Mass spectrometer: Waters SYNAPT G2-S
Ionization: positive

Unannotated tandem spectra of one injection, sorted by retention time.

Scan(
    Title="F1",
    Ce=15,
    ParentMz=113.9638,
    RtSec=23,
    peak_list=[(50.104,1000),(95.571,942),(98.555,717),(74.640,676),(108.214,615),(61.860,593),(91.781,512),(74.627,507),(77.821,492),(75.921,471),(59.382,389),(50.371,307),(67.716,307),(80.943,307),(89.474,287)]
)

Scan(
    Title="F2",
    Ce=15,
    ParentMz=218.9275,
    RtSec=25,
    peak_list=[(132.903,1000),(133.915,682),(150.914,456),(124.936,281),(128.060,281),(133.908,265),(167.926,252),(136.917,243),(123.926,223),(173.154,214),(179.924,214),(119.092,201),(149.029,193),(151.918,184),(129.906,165),(177.051,155),(96.959,136),(154.939,136)]
)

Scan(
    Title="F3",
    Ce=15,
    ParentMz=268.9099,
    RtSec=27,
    peak_list=[(209.875,1000),(226.882,814),(147.972,671),(135.081,614),(155.861,583),(201.810,543),(226.193,543),(166.061,529),(156.187,514),(166.134,500),(63.957,486),(210.879,486),(136.996,471),(197.131,457),(95.058,443),(118.092,443),(142.142,426),(154.910,426)]
)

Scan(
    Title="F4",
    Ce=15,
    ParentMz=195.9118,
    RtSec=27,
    peak_list=[(120.953,1000),(131.019,291),(70.944,197),(114.898,197),(153.072,179),(149.069,178),(136.048,162),(138.954,162),(138.963,120)]
)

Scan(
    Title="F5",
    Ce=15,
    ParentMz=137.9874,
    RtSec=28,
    peak_list=[(98.965,1000)]
)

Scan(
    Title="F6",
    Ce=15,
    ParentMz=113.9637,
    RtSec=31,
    peak_list=[(55.824,1000),(78.673,877),(95.758,708),(64.263,683),(108.721,658),(73.734,610),(111.358,604),(94.176,585),(111.712,488),(77.218,464),(77.456,439),(61.104,400),(99.867,389),(68.475,341)]
)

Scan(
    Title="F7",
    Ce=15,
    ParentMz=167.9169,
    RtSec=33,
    peak_list=[(71.928,1000),(110.960,457),(132.738,428)]
)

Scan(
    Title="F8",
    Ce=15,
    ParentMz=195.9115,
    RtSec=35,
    peak_list=[(81.078,1000),(140.943,492),(103.088,431),(118.920,350),(136.112,323),(152.059,323),(160.927,323),(88.083,320),(136.894,292),(158.958,261),(163.891,246),(141.978,231)]
)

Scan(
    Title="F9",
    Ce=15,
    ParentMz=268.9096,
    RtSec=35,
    peak_list=[(210.883,1000),(228.897,302),(155.857,297),(218.897,248),(155.956,227),(205.174,220),(166.935,212),(195.025,199),(174.881,184),(178.979,177),(116.009,170),(205.889,170),(210.876,167),(113.928,156),(167.940,156),(217.881,156),(174.944,149),(195.895,135)]
)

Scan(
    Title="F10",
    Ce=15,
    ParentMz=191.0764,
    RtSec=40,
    peak_list=[(107.048,1000),(135.044,778),(191.077,528),(85.082,445)]
)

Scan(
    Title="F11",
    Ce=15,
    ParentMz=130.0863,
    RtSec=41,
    peak_list=[(84.081,1000)]
)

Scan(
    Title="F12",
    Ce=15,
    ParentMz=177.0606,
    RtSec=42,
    peak_list=[(174.105,1000)]
)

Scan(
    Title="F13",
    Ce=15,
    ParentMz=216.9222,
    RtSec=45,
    peak_list=[(177.058,1000),(92.048,442),(101.037,256),(209.134,234)]
)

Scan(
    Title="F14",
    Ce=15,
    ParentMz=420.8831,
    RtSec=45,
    peak_list=[(248.009,1000),(356.052,814),(202.021,709),(191.039,496),(166.914,398),(105.102,389),(156.990,389),(145.036,363),(301.926,283),(293.014,274),(276.825,265),(196.997,257),(214.942,248),(176.042,239),(257.005,239),(305.967,230),(327.125,230),(308.856,221)]
)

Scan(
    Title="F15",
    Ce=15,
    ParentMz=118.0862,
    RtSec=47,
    peak_list=[(118.088,1000)]
)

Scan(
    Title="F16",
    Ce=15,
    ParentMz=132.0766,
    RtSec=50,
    peak_list=[(101.851,1000),(90.057,708),(92.025,333),(119.030,333)]
)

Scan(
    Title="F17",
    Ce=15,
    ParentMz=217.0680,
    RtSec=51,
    peak_list=[(51.956,1000),(209.004,679),(106.997,642),(102.048,584),(217.065,566),(85.029,547),(141.914,547),(187.087,528),(128.060,509),(129.078,509),(135.171,490),(62.972,472),(107.990,472),(202.899,472),(123.921,453),(132.076,453),(189.812,434),(73.877,429)]
)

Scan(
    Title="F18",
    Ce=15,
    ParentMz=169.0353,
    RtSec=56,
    peak_list=[(96.017,1000),(94.120,934),(90.904,909),(69.008,860),(130.903,713),(67.076,639),(128.016,565),(96.022,504),(80.050,442)]
)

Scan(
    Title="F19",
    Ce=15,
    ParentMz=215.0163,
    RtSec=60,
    peak_list=[(118.920,1000),(155.960,531),(120.022,506),(133.925,443),(118.914,429),(110.902,428),(177.957,354),(124.992,303),(100.995,266),(136.930,266),(91.952,240),(133.933,240),(136.878,240),(164.914,202),(181.933,190),(198.866,190),(85.026,177)]
)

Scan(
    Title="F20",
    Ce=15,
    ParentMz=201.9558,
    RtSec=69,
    peak_list=[(119.087,1000),(120.954,865),(102.944,769),(158.130,769),(116.962,711),(129.900,593),(132.958,519),(126.990,481),(130.906,385),(93.971,365),(128.893,289),(151.862,289),(161.093,289),(163.146,269)]
)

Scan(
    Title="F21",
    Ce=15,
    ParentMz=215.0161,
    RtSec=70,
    peak_list=[(136.931,1000),(123.087,603),(154.902,434),(136.061,422),(198.972,349),(58.889,337),(179.911,337),(86.099,277),(159.043,277),(163.074,277),(132.903,253),(149.906,239),(168.926,237),(129.972,229),(134.954,229),(84.960,217),(190.930,213),(187.875,181)]
)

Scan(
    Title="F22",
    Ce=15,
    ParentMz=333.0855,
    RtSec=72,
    peak_list=[(84.044,1000),(101.019,955),(150.916,563),(257.959,504),(193.062,378),(107.059,345),(129.967,318),(136.040,305),(139.009,292),(307.863,292),(85.946,272),(72.938,265),(151.981,265),(200.084,265),(113.007,259),(230.873,259),(113.942,252),(296.903,245)]
)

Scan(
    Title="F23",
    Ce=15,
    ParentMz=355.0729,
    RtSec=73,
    peak_list=[(326.039,1000),(233.835,954),(210.880,884),(85.037,814),(259.051,791),(132.906,768),(235.024,744),(171.856,698),(240.278,698),(297.844,698),(191.960,674),(264.963,674),(222.046,651),(131.047,628),(289.038,628),(297.799,628),(304.795,628),(152.936,604)]
)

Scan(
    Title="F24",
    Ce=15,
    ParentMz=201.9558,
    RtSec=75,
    peak_list=[(91.053,1000),(134.891,875),(186.085,875),(110.976,811),(81.950,708),(118.083,648),(144.868,519),(147.898,519),(113.943,486),(182.918,486)]
)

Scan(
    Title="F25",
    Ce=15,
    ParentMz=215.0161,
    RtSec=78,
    peak_list=[(110.976,1000),(136.932,361),(121.075,320),(115.964,237),(117.959,235),(156.983,227),(172.935,227),(74.937,186),(113.938,186),(155.952,175),(92.946,173),(82.958,155),(132.904,155),(188.037,144)]
)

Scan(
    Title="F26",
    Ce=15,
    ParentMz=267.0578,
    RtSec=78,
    peak_list=[(136.060,1000),(150.912,838),(119.036,434),(175.900,414),(221.927,384),(186.892,364),(97.963,354),(132.902,344),(133.904,303),(167.900,263),(238.068,263),(133.908,258),(137.953,242),(142.888,240),(208.091,222),(184.881,212),(133.913,206),(228.918,202)]
)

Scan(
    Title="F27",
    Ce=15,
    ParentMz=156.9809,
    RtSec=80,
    peak_list=[(102.950,1000),(154.151,980),(108.062,940),(101.891,920),(130.078,740),(123.876,720),(110.977,700),(117.056,660),(119.031,660),(115.052,640),(117.066,596),(69.882,480),(73.939,416),(56.956,280)]
)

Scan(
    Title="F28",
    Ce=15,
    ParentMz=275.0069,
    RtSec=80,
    peak_list=[(110.975,1000),(138.971,788),(156.982,357),(128.961,315),(201.044,253),(109.119,238),(225.978,226),(144.064,222),(83.009,174),(113.972,166),(210.864,157),(144.959,149),(55.936,133),(126.942,129),(173.869,129),(132.900,128),(142.966,125),(161.945,121)]
)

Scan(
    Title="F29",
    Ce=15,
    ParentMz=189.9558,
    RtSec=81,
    peak_list=[(132.903,1000),(121.964,952),(136.060,807),(110.975,629),(107.047,322),(99.021,307),(117.057,307),(127.902,307),(77.040,291),(130.925,291),(168.930,274),(188.055,258),(132.908,129)]
)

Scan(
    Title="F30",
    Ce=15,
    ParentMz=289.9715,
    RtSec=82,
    peak_list=[(72.937,1000),(102.949,844),(157.967,719),(148.060,656),(81.950,609),(143.002,578),(126.973,562),(156.889,547),(108.960,531),(211.863,500),(231.861,450),(213.851,438),(215.021,438),(229.967,438),(114.997,406),(131.954,375),(100.930,359),(82.957,344)]
)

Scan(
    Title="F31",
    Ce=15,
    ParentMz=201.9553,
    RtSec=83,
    peak_list=[(100.967,1000),(144.867,755),(159.984,736),(114.064,698),(179.059,660),(104.961,561),(133.112,509),(97.940,490),(166.887,472),(158.146,453),(188.894,415),(164.903,396),(132.041,377),(137.003,377),(100.930,358),(146.897,358),(151.868,358),(162.874,358)]
)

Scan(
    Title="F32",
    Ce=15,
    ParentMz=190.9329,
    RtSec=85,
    peak_list=[(150.912,1000),(121.991,718),(118.068,667),(107.051,564),(132.906,461),(71.950,410),(115.967,410),(168.918,410),(141.074,385),(161.065,385)]
)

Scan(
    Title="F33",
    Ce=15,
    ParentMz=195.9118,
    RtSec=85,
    peak_list=[(156.971,1000),(173.221,1000),(118.921,800),(138.966,708),(103.053,530),(156.981,485),(140.899,379),(120.939,318),(106.949,288),(120.955,288),(136.933,242),(175.057,227),(138.970,225),(193.045,212)]
)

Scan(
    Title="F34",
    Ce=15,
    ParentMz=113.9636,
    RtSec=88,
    peak_list=[(50.224,1000),(51.578,921),(63.651,699),(105.363,556),(63.661,476),(57.637,460),(109.137,460),(62.741,381),(81.641,365),(99.584,365),(79.822,238),(110.368,238),(64.902,222)]
)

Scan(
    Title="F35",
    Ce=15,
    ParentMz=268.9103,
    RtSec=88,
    peak_list=[(210.881,1000),(167.914,453),(246.074,386),(257.061,353),(64.950,306),(187.880,293),(177.937,273),(212.869,273),(150.913,240),(124.933,226),(136.062,214),(230.877,213),(209.871,180),(72.936,173),(122.975,167),(228.888,160),(134.899,153),(155.861,146)]
)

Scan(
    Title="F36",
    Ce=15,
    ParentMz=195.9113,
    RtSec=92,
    peak_list=[(118.922,1000),(120.953,509),(121.955,509),(136.932,405),(136.046,300),(96.028,278),(158.960,266),(152.008,243),(134.970,220),(140.892,208),(188.840,197),(171.919,184),(136.078,174)]
)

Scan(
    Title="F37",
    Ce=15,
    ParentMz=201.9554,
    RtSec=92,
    peak_list=[(117.932,1000),(132.903,953),(157.076,920),(130.899,800),(114.948,720),(144.864,702),(144.869,540)]
)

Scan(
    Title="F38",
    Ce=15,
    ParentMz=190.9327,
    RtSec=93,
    peak_list=[(119.032,1000),(132.905,1000),(150.914,917),(107.049,746),(135.041,667),(143.000,611),(134.944,583),(134.896,528),(173.931,500),(152.901,467),(56.943,417),(101.940,417),(129.068,417),(162.054,417)]
)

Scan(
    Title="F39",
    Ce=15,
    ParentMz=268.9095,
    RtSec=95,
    peak_list=[(136.061,1000),(137.065,148),(219.928,113),(148.965,110),(149.958,108),(183.108,94),(261.813,85),(149.916,82),(240.901,80),(155.859,76),(222.053,74),(244.785,73),(96.056,71),(173.870,71),(237.969,71),(185.882,69),(122.979,67),(188.868,67)]
)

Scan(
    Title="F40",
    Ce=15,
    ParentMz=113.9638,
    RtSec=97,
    peak_list=[(100.103,1000)]
)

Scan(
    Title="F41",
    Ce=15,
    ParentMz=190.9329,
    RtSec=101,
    peak_list=[(135.044,1000),(77.043,970),(173.068,833),(168.925,576),(161.869,439),(90.046,333),(134.944,333),(107.048,303),(117.059,299),(132.903,285),(150.919,252),(89.943,227),(179.880,212)]
)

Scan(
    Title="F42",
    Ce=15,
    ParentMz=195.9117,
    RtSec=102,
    peak_list=[(120.953,1000),(156.963,631),(98.987,592),(174.882,490),(120.943,489),(132.908,459),(108.053,428),(132.903,382),(183.103,347),(128.985,326),(86.954,319)]
)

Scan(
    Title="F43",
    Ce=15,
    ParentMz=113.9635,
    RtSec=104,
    peak_list=[(106.769,1000),(105.658,949),(96.665,793),(72.937,424),(83.106,259)]
)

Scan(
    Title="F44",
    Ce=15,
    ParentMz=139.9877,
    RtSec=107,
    peak_list=[(116.049,1000),(115.052,857),(98.959,800),(92.084,714),(100.957,571),(102.067,514),(117.060,428)]
)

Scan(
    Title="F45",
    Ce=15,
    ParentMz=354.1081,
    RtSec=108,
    peak_list=[(178.077,1000),(171.858,389),(315.771,356),(51.025,345),(138.954,323),(302.984,318),(354.104,299),(95.048,296),(280.084,296),(279.316,258),(51.081,236),(245.064,225),(177.996,203),(286.132,203),(89.101,197),(190.901,197),(95.942,190),(191.852,186)]
)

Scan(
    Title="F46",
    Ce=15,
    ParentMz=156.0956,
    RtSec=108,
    peak_list=[(115.054,1000),(132.080,913),(143.073,596),(114.082,582),(130.063,573),(141.980,517),(113.075,438),(86.090,416),(69.065,393),(95.996,393),(117.066,368),(137.079,303),(97.078,259),(90.046,247),(78.984,236),(72.937,214),(131.049,214),(87.094,202)]
)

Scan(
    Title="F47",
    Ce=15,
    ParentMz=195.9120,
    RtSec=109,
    peak_list=[(194.040,1000),(180.083,923),(118.922,885),(138.963,808),(136.934,607),(136.930,576)]
)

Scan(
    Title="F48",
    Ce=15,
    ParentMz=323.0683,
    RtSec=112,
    peak_list=[(150.915,1000),(207.879,721),(220.826,708),(111.961,667),(254.156,625),(132.903,569),(133.910,569),(210.870,556),(125.034,486),(220.873,472),(192.915,471),(111.850,444),(297.997,417),(153.064,375),(211.070,375),(260.804,375),(131.044,361),(227.884,347)]
)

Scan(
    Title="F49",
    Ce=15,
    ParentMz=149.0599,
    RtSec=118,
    peak_list=[(126.044,1000),(117.058,487)]
)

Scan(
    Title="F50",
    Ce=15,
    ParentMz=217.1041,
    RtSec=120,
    peak_list=[(217.103,1000),(110.909,361),(124.073,354),(130.065,279),(118.923,190),(113.964,177),(103.050,165),(161.050,158),(129.024,152),(175.106,146),(113.940,139),(188.861,133),(143.976,120),(149.085,120),(150.038,108),(154.939,108),(96.958,101),(108.870,95)]
)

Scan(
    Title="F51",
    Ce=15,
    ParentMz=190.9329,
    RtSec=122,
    peak_list=[(146.101,1000),(132.902,854),(173.932,709),(107.049,636),(136.077,526),(133.906,506),(90.040,455),(148.081,378),(104.956,377),(120.071,364),(135.045,345),(173.030,327),(130.068,273),(135.035,273),(150.914,273)]
)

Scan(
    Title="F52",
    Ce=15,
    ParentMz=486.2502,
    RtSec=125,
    peak_list=[(110.072,1000),(146.058,798),(372.082,711),(465.474,683),(238.990,490),(132.084,481),(155.085,452),(153.065,442),(101.072,433),(259.015,394),(395.787,385),(277.963,365),(340.959,365),(239.118,356),(236.032,346),(160.069,336),(262.912,336),(250.911,327)]
)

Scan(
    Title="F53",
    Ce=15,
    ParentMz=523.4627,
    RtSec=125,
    peak_list=[(169.005,1000),(389.126,727),(78.878,651),(146.061,651),(225.035,621),(249.906,606),(517.778,606),(56.049,591),(331.910,561),(516.781,561),(143.029,530),(207.032,530),(162.005,499),(493.197,485),(285.119,455),(140.057,424),(296.129,424),(293.152,409)]
)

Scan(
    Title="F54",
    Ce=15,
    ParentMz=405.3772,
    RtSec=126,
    peak_list=[(187.007,1000),(188.071,782),(110.975,740),(214.013,728),(264.803,643),(188.016,603),(188.008,575),(282.963,544),(193.022,489),(324.817,475),(109.040,447),(241.049,447),(121.981,405),(331.116,405),(144.082,391),(237.973,391),(145.053,335),(147.062,335)]
)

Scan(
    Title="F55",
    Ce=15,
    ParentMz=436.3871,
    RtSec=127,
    peak_list=[(277.999,1000),(228.034,800),(251.144,800),(130.966,667),(263.853,633),(201.072,600),(173.128,533),(96.081,517),(336.900,517),(222.973,500),(222.946,483),(391.234,483),(112.966,450),(280.964,450),(350.788,450),(292.823,433),(172.076,417),(249.108,417)]
)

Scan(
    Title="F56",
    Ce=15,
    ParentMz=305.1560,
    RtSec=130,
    peak_list=[(305.156,1000),(209.875,10),(289.240,9),(297.901,5),(207.881,5)]
)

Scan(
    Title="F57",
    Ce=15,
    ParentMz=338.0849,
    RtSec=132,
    peak_list=[(251.054,1000),(208.909,631),(188.056,605),(171.858,592),(209.043,552),(189.868,474),(114.957,461),(338.086,450),(252.051,447),(159.067,446),(275.939,434),(252.917,408),(225.042,395),(199.958,381),(235.876,381),(297.866,381),(144.871,355),(186.877,342)]
)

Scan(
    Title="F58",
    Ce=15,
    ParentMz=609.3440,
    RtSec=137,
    peak_list=[(226.118,1000),(242.154,802),(101.070,614),(449.207,557),(509.803,548),(84.082,540),(165.055,540),(371.214,540),(182.097,491),(199.108,483),(72.079,475),(214.151,475),(580.298,475),(396.244,467),(501.791,467),(502.298,450),(471.285,443),(487.293,434)]
)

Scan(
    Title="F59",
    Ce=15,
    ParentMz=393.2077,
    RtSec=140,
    peak_list=[(393.208,1000)]
)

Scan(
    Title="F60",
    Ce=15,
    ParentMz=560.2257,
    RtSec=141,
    peak_list=[(502.212,1000),(488.185,717),(546.231,717),(171.077,660),(554.557,655),(446.656,611),(496.522,540),(473.223,451),(427.164,425),(382.142,407),(254.053,398),(347.114,398),(394.839,389),(554.229,381),(117.057,363),(350.159,354),(500.704,354),(542.875,354)]
)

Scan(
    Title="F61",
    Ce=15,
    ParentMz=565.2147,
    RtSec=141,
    peak_list=[(557.943,1000),(118.085,960),(84.047,840),(120.079,728),(85.041,680),(391.064,653),(503.223,653),(286.154,640),(296.362,600),(418.375,600),(199.073,586),(297.985,586),(561.161,573),(445.086,560),(390.228,547),(459.152,533),(448.047,520),(436.093,493)]
)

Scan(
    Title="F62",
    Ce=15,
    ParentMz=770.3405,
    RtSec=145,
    peak_list=[(84.044,1000),(102.055,794),(505.223,777),(129.103,752),(72.081,752),(617.747,580),(625.559,555),(747.563,538),(592.268,530),(752.822,530),(496.846,504),(683.294,495),(200.074,487),(289.149,461),(187.087,453),(555.616,453),(129.099,452),(585.964,444)]
)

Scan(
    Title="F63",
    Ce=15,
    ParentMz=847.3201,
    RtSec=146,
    peak_list=[(825.297,1000),(522.656,839),(661.274,815),(840.941,766),(839.813,679),(832.848,642),(818.299,568),(323.278,543),(653.597,543),(783.710,543),(818.826,531),(598.308,506),(828.114,506),(339.229,494),(602.699,481),(728.396,481),(568.753,469),(383.161,444)]
)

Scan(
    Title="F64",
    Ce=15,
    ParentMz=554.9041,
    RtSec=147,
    peak_list=[(334.167,1000),(371.186,872),(438.236,872),(461.716,830),(141.067,766),(395.151,724),(444.053,638),(197.126,617),(470.196,617),(196.109,596),(349.210,596),(456.742,596),(109.075,553),(460.822,553),(330.927,532),(494.241,532),(155.093,511),(246.036,511)]
)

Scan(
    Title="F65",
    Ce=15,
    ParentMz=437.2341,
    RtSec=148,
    peak_list=[(437.234,1000)]
)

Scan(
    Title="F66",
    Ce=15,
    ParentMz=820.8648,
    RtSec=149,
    peak_list=[(820.856,1000),(820.870,815),(418.188,463),(243.153,401),(782.275,375),(181.057,363),(126.058,362),(812.363,337),(226.122,319),(813.784,319),(172.069,265),(798.355,265),(812.381,261),(136.038,237),(448.082,232),(197.166,222),(417.124,222),(783.291,215)]
)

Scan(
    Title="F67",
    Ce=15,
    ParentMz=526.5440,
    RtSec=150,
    peak_list=[(526.545,1000),(493.516,696),(346.162,680),(500.715,656),(488.539,552),(496.711,512),(429.654,440),(524.178,432),(356.122,408),(120.081,400),(278.074,392),(443.841,392),(206.060,368),(281.056,360),(392.379,360),(364.131,352),(421.220,336),(495.203,336)]
)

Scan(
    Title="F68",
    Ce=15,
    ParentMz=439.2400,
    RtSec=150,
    peak_list=[(439.236,1000),(212.173,352),(120.082,281),(348.231,195),(341.756,190),(251.120,168),(158.164,157),(426.721,157),(296.246,141),(320.958,141),(371.258,141),(176.120,135),(222.828,135),(358.811,135),(398.136,130),(132.903,129),(336.949,124),(143.118,119)]
)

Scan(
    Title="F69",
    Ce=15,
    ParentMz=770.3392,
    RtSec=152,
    peak_list=[(770.336,1000),(761.339,473),(73.085,452),(646.275,394),(464.317,372),(194.926,342),(743.829,330),(505.224,317),(660.288,317),(761.840,309),(279.825,287),(126.055,283),(491.190,275),(654.778,262),(542.243,258),(279.295,249),(653.502,249),(738.681,249)]
)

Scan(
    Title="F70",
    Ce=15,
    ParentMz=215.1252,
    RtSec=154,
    peak_list=[(141.004,1000),(136.930,935),(186.847,906),(175.992,844),(118.923,837),(116.931,656),(178.932,656),(207.028,656),(79.055,556),(203.082,469),(209.876,469)]
)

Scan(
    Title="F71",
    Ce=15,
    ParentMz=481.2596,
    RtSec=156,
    peak_list=[(481.260,1000)]
)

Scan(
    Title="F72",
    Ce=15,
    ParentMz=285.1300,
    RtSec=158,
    peak_list=[(285.130,1000),(209.871,573),(209.877,483),(211.872,298),(228.890,293),(197.104,235),(184.048,225),(98.960,176),(204.799,176),(150.019,166),(97.968,161),(110.976,156),(132.070,156),(116.932,147),(204.781,142),(227.883,138),(141.022,137),(218.119,132)]
)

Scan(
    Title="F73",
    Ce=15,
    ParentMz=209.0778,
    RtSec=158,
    peak_list=[(149.907,1000),(132.903,930),(194.910,627),(150.910,465),(113.005,357),(126.948,335),(134.897,303),(140.052,289),(124.034,271),(122.053,249),(122.949,249),(148.914,248),(168.920,238),(120.955,227),(168.216,216),(134.891,214),(167.917,213),(97.065,205)]
)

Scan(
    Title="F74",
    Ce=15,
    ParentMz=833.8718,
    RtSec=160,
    peak_list=[(833.866,1000),(505.226,792),(793.777,599),(308.284,457),(175.107,424),(354.174,412),(618.292,412),(765.373,406),(739.311,386),(451.832,367),(662.349,367),(289.146,360),(75.062,341),(411.087,341),(775.314,341),(453.007,335),(548.795,335),(747.326,328)]
)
